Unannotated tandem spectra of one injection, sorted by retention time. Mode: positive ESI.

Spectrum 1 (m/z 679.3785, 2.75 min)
Mz 74.0970 rel 602 / Mz 96.0790 rel 80 / Mz 96.9093 rel 35 / Mz 132.0552 rel 999 / Mz 134.0523 rel 207 / Mz 183.1620 rel 273 / Mz 185.1601 rel 73 / Mz 186.1613 rel 32 / Mz 205.1440 rel 158 / Mz 241.1211 rel 134 / Mz 243.1180 rel 99 / Mz 339.7840 rel 32 / Mz 350.1863 rel 67 / Mz 352.1843 rel 91

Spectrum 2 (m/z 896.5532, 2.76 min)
Mz 67.9466 rel 29 / Mz 74.0970 rel 999 / Mz 108.8591 rel 29 / Mz 147.1857 rel 188 / Mz 183.1622 rel 986 / Mz 184.1664 rel 36 / Mz 185.1593 rel 606 / Mz 292.2289 rel 52 / Mz 294.2256 rel 105 / Mz 296.2214 rel 35 / Mz 389.0052 rel 37 / Mz 401.2956 rel 64 / Mz 403.2896 rel 260 / Mz 405.2886 rel 108 / Mz 439.2515 rel 37 / Mz 575.9978 rel 32 / Mz 639.5390 rel 34 / Mz 664.2827 rel 40 / Mz 796.9175 rel 33 / Mz 811.5312 rel 32

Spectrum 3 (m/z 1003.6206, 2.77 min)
Mz 74.0970 rel 556 / Mz 135.1487 rel 46 / Mz 147.1853 rel 123 / Mz 183.1623 rel 999 / Mz 185.1591 rel 280 / Mz 303.3394 rel 138 / Mz 401.2933 rel 303 / Mz 403.2884 rel 247 / Mz 405.2849 rel 92 / Mz 769.7455 rel 59

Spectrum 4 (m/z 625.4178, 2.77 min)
Mz 74.0970 rel 999 / Mz 75.1001 rel 28 / Mz 147.1853 rel 88 / Mz 183.1622 rel 228 / Mz 185.1593 rel 348

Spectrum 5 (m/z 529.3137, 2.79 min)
Mz 74.0970 rel 331 / Mz 86.0968 rel 23 / Mz 130.0646 rel 53 / Mz 159.0908 rel 21 / Mz 183.0915 rel 106 / Mz 184.0757 rel 296 / Mz 188.0703 rel 63 / Mz 221.7713 rel 48 / Mz 229.0709 rel 28 / Mz 229.0973 rel 999 / Mz 229.1246 rel 24 / Mz 257.0908 rel 20 / Mz 342.1815 rel 24 / Mz 439.1967 rel 27

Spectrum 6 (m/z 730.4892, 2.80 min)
Mz 74.0970 rel 999 / Mz 147.1856 rel 142 / Mz 183.1623 rel 874 / Mz 185.1592 rel 174 / Mz 292.2279 rel 43 / Mz 401.2947 rel 22 / Mz 403.2911 rel 21

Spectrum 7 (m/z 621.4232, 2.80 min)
Mz 74.0970 rel 999 / Mz 147.1856 rel 102 / Mz 183.1623 rel 524 / Mz 185.1593 rel 123

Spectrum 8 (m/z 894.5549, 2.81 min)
Mz 74.0970 rel 848 / Mz 147.1857 rel 149 / Mz 183.1623 rel 999 / Mz 184.1657 rel 33 / Mz 185.1593 rel 312 / Mz 292.2282 rel 70 / Mz 294.2251 rel 51 / Mz 401.2946 rel 159 / Mz 402.3000 rel 20 / Mz 403.2905 rel 208 / Mz 405.2875 rel 54

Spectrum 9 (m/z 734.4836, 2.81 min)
Mz 74.0970 rel 999 / Mz 75.1004 rel 30 / Mz 147.1856 rel 132 / Mz 183.1624 rel 519 / Mz 184.1661 rel 40 / Mz 185.1593 rel 501 / Mz 294.2266 rel 37 / Mz 403.2888 rel 23

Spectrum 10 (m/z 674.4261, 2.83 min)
Mz 74.0971 rel 999 / Mz 112.1384 rel 26 / Mz 147.1856 rel 160 / Mz 183.1623 rel 788 / Mz 185.1599 rel 149 / Mz 219.7712 rel 71 / Mz 244.0806 rel 26 / Mz 292.2286 rel 40 / Mz 314.2914 rel 28

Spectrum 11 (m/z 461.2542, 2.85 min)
Mz 57.0706 rel 102 / Mz 74.0971 rel 999 / Mz 132.0548 rel 49 / Mz 165.0652 rel 39 / Mz 218.8430 rel 44 / Mz 243.1130 rel 385 / Mz 303.3243 rel 23

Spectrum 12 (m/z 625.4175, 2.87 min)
Mz 74.0971 rel 999 / Mz 75.1003 rel 39 / Mz 147.1858 rel 96 / Mz 183.1622 rel 275 / Mz 184.1657 rel 31 / Mz 185.1593 rel 388 / Mz 186.1627 rel 24 / Mz 303.3417 rel 37

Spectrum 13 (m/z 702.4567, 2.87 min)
Mz 68.9273 rel 53 / Mz 74.0971 rel 999 / Mz 183.1626 rel 798 / Mz 185.1590 rel 203 / Mz 195.9429 rel 56 / Mz 248.1221 rel 62 / Mz 314.3058 rel 67 / Mz 612.1054 rel 82

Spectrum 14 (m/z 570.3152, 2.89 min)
Mz 70.0656 rel 71 / Mz 74.0971 rel 759 / Mz 96.0788 rel 117 / Mz 119.0916 rel 36 / Mz 132.0552 rel 999 / Mz 134.0518 rel 271 / Mz 183.1627 rel 117 / Mz 189.9593 rel 44 / Mz 205.1441 rel 101 / Mz 243.1168 rel 63 / Mz 282.3271 rel 42 / Mz 290.2029 rel 46 / Mz 340.2012 rel 95 / Mz 500.9340 rel 41

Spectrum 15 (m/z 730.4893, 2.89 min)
Mz 74.0971 rel 999 / Mz 147.1857 rel 132 / Mz 183.1624 rel 816 / Mz 185.1594 rel 178 / Mz 292.2282 rel 41

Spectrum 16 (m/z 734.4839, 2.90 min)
Mz 74.0970 rel 999 / Mz 75.1002 rel 27 / Mz 147.1856 rel 135 / Mz 183.1624 rel 515 / Mz 184.1651 rel 32 / Mz 185.1593 rel 517 / Mz 294.2245 rel 32 / Mz 405.2890 rel 21

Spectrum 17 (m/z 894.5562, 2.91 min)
Mz 74.0971 rel 830 / Mz 147.1857 rel 185 / Mz 183.1623 rel 999 / Mz 185.1592 rel 350 / Mz 292.2278 rel 69 / Mz 294.2256 rel 46 / Mz 401.2935 rel 155 / Mz 403.2915 rel 219 / Mz 405.2861 rel 43

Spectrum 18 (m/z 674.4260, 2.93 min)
Mz 74.0970 rel 999 / Mz 147.1857 rel 122 / Mz 183.1624 rel 887 / Mz 185.1590 rel 141 / Mz 292.2278 rel 45 / Mz 302.2352 rel 32 / Mz 309.0091 rel 38 / Mz 372.2274 rel 29 / Mz 454.6829 rel 35

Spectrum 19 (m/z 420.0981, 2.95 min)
Mz 57.0706 rel 55 / Mz 74.0971 rel 999 / Mz 105.0340 rel 37 / Mz 107.0493 rel 21 / Mz 130.0657 rel 27 / Mz 160.0756 rel 41 / Mz 173.0710 rel 22 / Mz 221.9066 rel 29 / Mz 229.0970 rel 25 / Mz 241.0961 rel 29 / Mz 257.0933 rel 27 / Mz 268.1078 rel 25 / Mz 275.1185 rel 96 / Mz 291.1126 rel 38 / Mz 295.0941 rel 67 / Mz 296.1042 rel 30 / Mz 374.1499 rel 132 / Mz 402.1452 rel 178

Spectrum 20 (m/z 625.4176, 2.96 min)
Mz 74.0971 rel 999 / Mz 75.1004 rel 22 / Mz 147.1859 rel 84 / Mz 183.1625 rel 271 / Mz 185.1595 rel 324 / Mz 303.3322 rel 27

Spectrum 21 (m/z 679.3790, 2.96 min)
Mz 63.0374 rel 31 / Mz 74.0971 rel 595 / Mz 87.0017 rel 31 / Mz 96.0791 rel 66 / Mz 132.0553 rel 999 / Mz 134.0522 rel 187 / Mz 147.1861 rel 69 / Mz 183.1632 rel 243 / Mz 185.1601 rel 61 / Mz 205.1445 rel 148 / Mz 207.1421 rel 47 / Mz 221.8187 rel 79 / Mz 241.1213 rel 142 / Mz 243.1185 rel 79 / Mz 350.1861 rel 71 / Mz 352.1851 rel 71 / Mz 570.2264 rel 40

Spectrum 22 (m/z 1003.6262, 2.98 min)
Mz 74.0970 rel 657 / Mz 129.0280 rel 54 / Mz 146.9776 rel 53 / Mz 147.1860 rel 147 / Mz 162.8155 rel 49 / Mz 183.1625 rel 999 / Mz 185.1596 rel 304 / Mz 292.2267 rel 83 / Mz 344.7745 rel 52 / Mz 358.3281 rel 49 / Mz 401.2949 rel 287 / Mz 403.2918 rel 425 / Mz 405.2890 rel 82 / Mz 812.2275 rel 54

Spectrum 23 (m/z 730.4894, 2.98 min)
Mz 74.0970 rel 999 / Mz 147.1857 rel 148 / Mz 183.1623 rel 930 / Mz 185.1593 rel 179 / Mz 217.2689 rel 29 / Mz 292.2284 rel 51 / Mz 294.2250 rel 22 / Mz 401.2935 rel 25 / Mz 403.2916 rel 27

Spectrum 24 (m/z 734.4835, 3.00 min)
Mz 74.0971 rel 999 / Mz 75.1003 rel 32 / Mz 147.1855 rel 132 / Mz 183.1623 rel 507 / Mz 184.1659 rel 26 / Mz 185.1594 rel 507 / Mz 219.1161 rel 41 / Mz 294.2246 rel 37 / Mz 403.2915 rel 21

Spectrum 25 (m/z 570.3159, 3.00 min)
Mz 74.0970 rel 776 / Mz 96.0784 rel 154 / Mz 132.0552 rel 999 / Mz 134.0522 rel 278 / Mz 147.1864 rel 61 / Mz 183.1619 rel 93 / Mz 205.1437 rel 126 / Mz 237.9225 rel 55 / Mz 243.1174 rel 62 / Mz 259.8236 rel 57 / Mz 302.9390 rel 51 / Mz 516.2074 rel 59 / Mz 529.7783 rel 59

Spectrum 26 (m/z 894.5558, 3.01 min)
Mz 74.0971 rel 801 / Mz 147.1859 rel 170 / Mz 183.1624 rel 999 / Mz 184.1655 rel 23 / Mz 185.1596 rel 279 / Mz 224.7788 rel 22 / Mz 224.7996 rel 21 / Mz 292.2281 rel 84 / Mz 294.2251 rel 55 / Mz 401.2942 rel 146 / Mz 403.2900 rel 228 / Mz 405.2875 rel 56

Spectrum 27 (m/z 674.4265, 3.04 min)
Mz 74.0971 rel 999 / Mz 147.1853 rel 157 / Mz 183.1625 rel 883 / Mz 185.1591 rel 208 / Mz 303.3406 rel 76 / Mz 306.7127 rel 46 / Mz 412.2622 rel 42 / Mz 444.4599 rel 38 / Mz 451.3665 rel 38 / Mz 493.9317 rel 40

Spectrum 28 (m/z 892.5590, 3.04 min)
Mz 74.0971 rel 652 / Mz 147.1857 rel 148 / Mz 183.1623 rel 999 / Mz 185.1597 rel 131 / Mz 292.2292 rel 82 / Mz 294.2226 rel 33 / Mz 401.2944 rel 215 / Mz 403.2912 rel 142

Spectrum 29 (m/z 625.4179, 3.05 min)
Mz 74.0970 rel 999 / Mz 75.1003 rel 31 / Mz 147.1854 rel 91 / Mz 183.1622 rel 269 / Mz 185.1592 rel 384 / Mz 217.7811 rel 111 / Mz 303.3289 rel 34

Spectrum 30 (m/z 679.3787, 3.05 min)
Mz 74.0970 rel 662 / Mz 85.9365 rel 29 / Mz 96.0785 rel 45 / Mz 132.0551 rel 999 / Mz 134.0519 rel 178 / Mz 137.0084 rel 34 / Mz 147.1848 rel 54 / Mz 183.1623 rel 145 / Mz 185.1597 rel 61 / Mz 205.1449 rel 148 / Mz 207.1419 rel 33 / Mz 220.7502 rel 32 / Mz 241.1204 rel 123 / Mz 243.1180 rel 71 / Mz 319.8708 rel 33 / Mz 350.1858 rel 74 / Mz 352.1847 rel 87 / Mz 545.3528 rel 34 / Mz 591.4775 rel 42

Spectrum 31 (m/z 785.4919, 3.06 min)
Mz 74.0970 rel 952 / Mz 147.1849 rel 177 / Mz 183.1622 rel 999 / Mz 185.1586 rel 341 / Mz 374.8167 rel 66 / Mz 403.2888 rel 138 / Mz 514.9424 rel 64

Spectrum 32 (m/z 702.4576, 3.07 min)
Mz 73.9999 rel 49 / Mz 74.0971 rel 999 / Mz 110.0322 rel 53 / Mz 147.1856 rel 138 / Mz 183.1624 rel 822 / Mz 185.1586 rel 158 / Mz 303.3248 rel 79 / Mz 358.4030 rel 65 / Mz 666.1202 rel 65

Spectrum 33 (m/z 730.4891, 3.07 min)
Mz 74.0971 rel 999 / Mz 147.1856 rel 130 / Mz 183.1623 rel 874 / Mz 185.1593 rel 178 / Mz 217.2704 rel 30 / Mz 292.2278 rel 44 / Mz 401.2942 rel 22 / Mz 403.2914 rel 22

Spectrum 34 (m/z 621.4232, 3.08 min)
Mz 74.0971 rel 999 / Mz 147.1857 rel 103 / Mz 183.1624 rel 557 / Mz 185.1594 rel 121

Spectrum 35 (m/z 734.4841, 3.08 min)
Mz 74.0971 rel 999 / Mz 75.1004 rel 29 / Mz 147.1857 rel 143 / Mz 183.1624 rel 540 / Mz 184.1660 rel 34 / Mz 185.1594 rel 483 / Mz 217.8692 rel 61 / Mz 294.2263 rel 42

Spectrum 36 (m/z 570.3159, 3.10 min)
Mz 70.0655 rel 48 / Mz 74.0971 rel 803 / Mz 96.0787 rel 107 / Mz 132.0553 rel 999 / Mz 134.0523 rel 202 / Mz 183.1626 rel 99 / Mz 205.1442 rel 48 / Mz 207.1420 rel 50 / Mz 241.1206 rel 72 / Mz 243.1183 rel 53 / Mz 303.3314 rel 140 / Mz 557.4846 rel 42

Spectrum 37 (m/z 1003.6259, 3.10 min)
Mz 74.0970 rel 588 / Mz 147.1856 rel 179 / Mz 174.0529 rel 46 / Mz 183.1623 rel 999 / Mz 185.1595 rel 318 / Mz 212.2674 rel 47 / Mz 292.2273 rel 55 / Mz 401.2954 rel 260 / Mz 403.2857 rel 259 / Mz 451.1644 rel 49

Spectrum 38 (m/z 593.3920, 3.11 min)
Mz 54.0313 rel 56 / Mz 74.0971 rel 999 / Mz 79.0870 rel 62 / Mz 183.1624 rel 410 / Mz 185.1580 rel 98 / Mz 292.3234 rel 61 / Mz 303.3155 rel 103 / Mz 408.2618 rel 61

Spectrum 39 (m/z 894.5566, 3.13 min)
Mz 74.0971 rel 894 / Mz 147.1856 rel 151 / Mz 183.1623 rel 999 / Mz 184.1659 rel 31 / Mz 185.1592 rel 321 / Mz 292.2276 rel 70 / Mz 294.2247 rel 38 / Mz 303.3239 rel 52 / Mz 401.2934 rel 170 / Mz 403.2915 rel 196 / Mz 405.2889 rel 30 / Mz 880.9082 rel 20

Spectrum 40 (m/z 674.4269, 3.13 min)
Mz 74.0970 rel 999 / Mz 147.1859 rel 116 / Mz 183.1624 rel 770 / Mz 185.1587 rel 124 / Mz 207.8779 rel 25 / Mz 218.9366 rel 149 / Mz 267.0700 rel 25 / Mz 292.2260 rel 32 / Mz 303.3176 rel 33 / Mz 488.3476 rel 30 / Mz 573.3926 rel 30

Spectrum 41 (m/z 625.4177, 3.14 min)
Mz 74.0970 rel 999 / Mz 75.1002 rel 38 / Mz 147.1852 rel 87 / Mz 183.1622 rel 215 / Mz 185.1594 rel 329 / Mz 217.7681 rel 33 / Mz 217.7941 rel 86 / Mz 303.3163 rel 28

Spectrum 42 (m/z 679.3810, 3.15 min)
Mz 74.0970 rel 599 / Mz 96.0790 rel 90 / Mz 132.0552 rel 999 / Mz 134.0522 rel 205 / Mz 147.1859 rel 55 / Mz 175.0097 rel 30 / Mz 183.1627 rel 224 / Mz 185.1598 rel 80 / Mz 199.8180 rel 29 / Mz 205.1445 rel 127 / Mz 207.1421 rel 38 / Mz 217.9434 rel 148 / Mz 241.1210 rel 125 / Mz 243.1183 rel 57 / Mz 303.3363 rel 57 / Mz 350.1847 rel 66 / Mz 352.1845 rel 56 / Mz 592.1772 rel 33

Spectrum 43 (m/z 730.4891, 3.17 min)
Mz 74.0970 rel 999 / Mz 147.1855 rel 137 / Mz 183.1622 rel 849 / Mz 185.1591 rel 165 / Mz 217.2638 rel 21 / Mz 292.2276 rel 41 / Mz 401.2917 rel 21 / Mz 403.2895 rel 25

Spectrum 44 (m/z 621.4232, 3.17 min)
Mz 74.0970 rel 999 / Mz 147.1857 rel 97 / Mz 183.1624 rel 522 / Mz 185.1592 rel 120

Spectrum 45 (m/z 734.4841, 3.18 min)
Mz 74.0971 rel 999 / Mz 75.1004 rel 28 / Mz 147.1856 rel 141 / Mz 183.1622 rel 497 / Mz 184.1655 rel 33 / Mz 185.1592 rel 450 / Mz 218.8450 rel 29 / Mz 294.2249 rel 40 / Mz 405.2887 rel 21

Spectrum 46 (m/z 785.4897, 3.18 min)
Mz 74.0971 rel 999 / Mz 147.1859 rel 176 / Mz 157.8741 rel 65 / Mz 183.1626 rel 980 / Mz 185.1593 rel 403 / Mz 292.2286 rel 88 / Mz 313.6584 rel 51 / Mz 403.2921 rel 121 / Mz 479.4765 rel 57 / Mz 553.3853 rel 58

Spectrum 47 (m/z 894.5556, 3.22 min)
Mz 74.0971 rel 826 / Mz 147.1857 rel 179 / Mz 183.1624 rel 999 / Mz 185.1593 rel 381 / Mz 292.2278 rel 73 / Mz 294.2254 rel 68 / Mz 303.3222 rel 36 / Mz 401.2941 rel 157 / Mz 403.2914 rel 278 / Mz 405.2873 rel 56

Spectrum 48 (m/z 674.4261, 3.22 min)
Mz 74.0970 rel 999 / Mz 147.1854 rel 119 / Mz 173.9202 rel 27 / Mz 183.1623 rel 782 / Mz 185.1595 rel 167 / Mz 452.3916 rel 30 / Mz 455.5007 rel 31

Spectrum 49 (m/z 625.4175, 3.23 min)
Mz 74.0971 rel 999 / Mz 75.1003 rel 24 / Mz 147.1854 rel 98 / Mz 183.1624 rel 263 / Mz 185.1593 rel 372 / Mz 217.7787 rel 77 / Mz 303.3351 rel 21

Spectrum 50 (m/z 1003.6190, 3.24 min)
Mz 74.0971 rel 595 / Mz 77.9648 rel 49 / Mz 89.9036 rel 51 / Mz 147.1859 rel 142 / Mz 183.1623 rel 999 / Mz 185.1593 rel 226 / Mz 219.1227 rel 47 / Mz 303.3320 rel 183 / Mz 401.2929 rel 230 / Mz 403.2914 rel 280 / Mz 686.1432 rel 54 / Mz 712.2166 rel 50

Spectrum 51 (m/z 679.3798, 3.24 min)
Mz 74.0971 rel 584 / Mz 96.0786 rel 62 / Mz 100.9968 rel 28 / Mz 115.8994 rel 26 / Mz 115.9999 rel 31 / Mz 132.0551 rel 999 / Mz 132.9828 rel 27 / Mz 134.0521 rel 167 / Mz 147.1855 rel 48 / Mz 183.1617 rel 169 / Mz 185.1597 rel 52 / Mz 205.1447 rel 144 / Mz 241.1204 rel 122 / Mz 243.1184 rel 57 / Mz 270.2320 rel 27 / Mz 350.1861 rel 62 / Mz 352.1841 rel 65

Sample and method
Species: Bacillus subtilis
Study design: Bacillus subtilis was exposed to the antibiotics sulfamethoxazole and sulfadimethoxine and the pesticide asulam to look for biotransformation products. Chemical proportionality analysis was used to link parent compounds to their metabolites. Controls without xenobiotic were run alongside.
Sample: treatment: untreated control
Title: ChemProp2-Xenobiotic Metabolism
Keywords: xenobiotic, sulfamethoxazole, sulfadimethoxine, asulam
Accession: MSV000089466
